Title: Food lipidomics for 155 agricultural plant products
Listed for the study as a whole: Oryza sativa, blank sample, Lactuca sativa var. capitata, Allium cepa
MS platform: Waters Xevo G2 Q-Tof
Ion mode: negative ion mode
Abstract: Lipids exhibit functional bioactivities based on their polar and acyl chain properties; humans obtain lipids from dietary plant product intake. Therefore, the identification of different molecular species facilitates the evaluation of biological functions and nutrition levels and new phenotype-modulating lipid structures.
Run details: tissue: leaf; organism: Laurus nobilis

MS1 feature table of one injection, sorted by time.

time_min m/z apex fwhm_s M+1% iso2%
5.71 875.673 2.0e2 2 - -
5.72 726.616 5.6e2 4 - -
5.72 1096.737 5.4e2 3 - -
5.72 782.618 4.5e2 5 - -
5.72 134.892 3.7e2 3 - -
5.72 770.432 2.1e2 1 - -
5.72 732.427 3.4e2 3 - -
5.72 320.717 6.3e2 1 - -
5.72 691.436 5.6e2 7 - -
5.72 674.495 3.5e2 5 - -
5.72 829.616 3.0e2 10 - -
5.72 324.710 2.4e2 4 - -
5.73 1030.715 6.5e2 6 - -
5.73 826.619 3.6e2 7 - -
5.73 159.977 2.9e2 2 - -
5.73 901.680 2.4e2 3 - -
5.74 734.465 4.1e2 3 - -
5.75 697.483 7.1e2 8 - -
5.75 870.620 3.5e2 3 - -
5.75 584.261 2.1e2 3 - -
5.75 134.896 3.9e2 5 - -
5.76 968.686 4.9e2 5 - -
5.76 847.859 4.1e2 4 - -
5.76 299.203 3.9e2 3 - -
5.76 124.052 2.2e2 3 - -
5.77 769.435 3.2e2 5 - -
5.77 939.540 2.9e2 3 - -
5.77 814.651 2.5e2 4 - -
5.78 828.703 6.2e2 3 - -
5.78 627.538 3.5e2 6 - -
5.78 121.041 2.7e2 3 - -
5.79 869.659 6.0e2 4 - -
5.79 764.618 5.2e2 4 - -
5.79 693.463 4.9e2 5 - -
5.80 199.810 5.4e2 3 - -
5.80 820.673 2.9e2 7 - -
5.80 485.282 2.8e2 4 - -
5.81 829.636 2.8e2 4 - -
5.81 318.719 2.3e2 6 - -
5.81 846.719 2.2e2 3 - -
5.81 136.054 1.9e2 2 - -
5.82 1093.764 3.5e2 3 - -
5.82 833.664 3.4e2 4 - -
5.83 835.670 3.1e2 6 - -
5.84 322.723 4.4e2 3 - -
5.84 692.433 4.1e2 2 - -
5.84 139.006 3.8e2 4 - -
5.84 1193.715 7.0e2 5 - -
5.85 1131.695 4.8e2 3 72 -
5.85 602.517 4.2e2 5 - -
5.85 674.491 3.7e2 3 - -
5.85 694.462 3.3e2 3 - -
5.86 845.695 8.1e2 6 - -
5.86 1147.726 3.8e2 3 - -
5.86 148.052 2.1e2 3 - -
5.87 682.638 2.9e2 2 - -
5.87 802.581 2.6e2 3 - -
5.87 1099.736 2.4e2 3 - -
5.87 121.038 2.2e2 4 - -
5.87 952.511 2.1e2 3 - -
5.88 718.612 7.5e2 3 49 50
5.88 954.528 3.3e2 3 - -
5.88 1002.748 2.3e2 4 - -
5.88 698.630 7.9e2 2 - -
5.88 827.687 6.1e2 3 - -
5.88 842.645 5.7e2 3 - -
5.88 570.496 3.3e2 2 - -
5.88 133.015 2.3e2 4 - -
5.88 842.616 4.6e2 3 - -
5.88 707.561 3.8e2 1 - -
5.88 829.707 2.9e2 2 - -
5.89 728.650 6.9e2 4 - -
5.89 699.503 6.9e2 3 - -
5.89 762.609 5.7e2 3 - -
5.89 716.625 1.9e2 2 - -
5.89 1070.707 8.2e2 1 - -
5.89 199.804 3.0e2 4 - -
5.90 819.684 4.4e2 5 - -
5.90 322.715 4.2e2 3 - -
5.90 857.642 3.8e2 2 - -
5.90 937.537 5.8e2 3 - -
5.90 715.606 4.8e2 2 - -
5.90 106.042 2.5e2 2 - -
5.90 670.457 8.5e2 9 - -
5.90 299.203 6.8e2 3 - -
5.90 824.605 4.7e2 2 - -
5.90 843.695 4.2e2 2 - -
5.90 182.837 2.3e2 3 - -
5.91 191.023 5.9e2 4 - -
5.91 1070.732 3.9e2 2 - -
5.91 667.431 2.6e2 2 - -
5.91 782.608 6.2e2 2 - -
5.91 938.544 5.7e2 2 - -
5.91 1097.716 5.6e2 2 - -
5.91 828.682 3.3e2 2 - -
5.91 195.807 3.2e2 4 - -
5.91 763.608 2.8e2 3 - -
5.92 1029.734 8.1e2 4 64 -
5.92 142.883 4.0e2 5 - -
5.92 728.627 4.2e2 4 - -
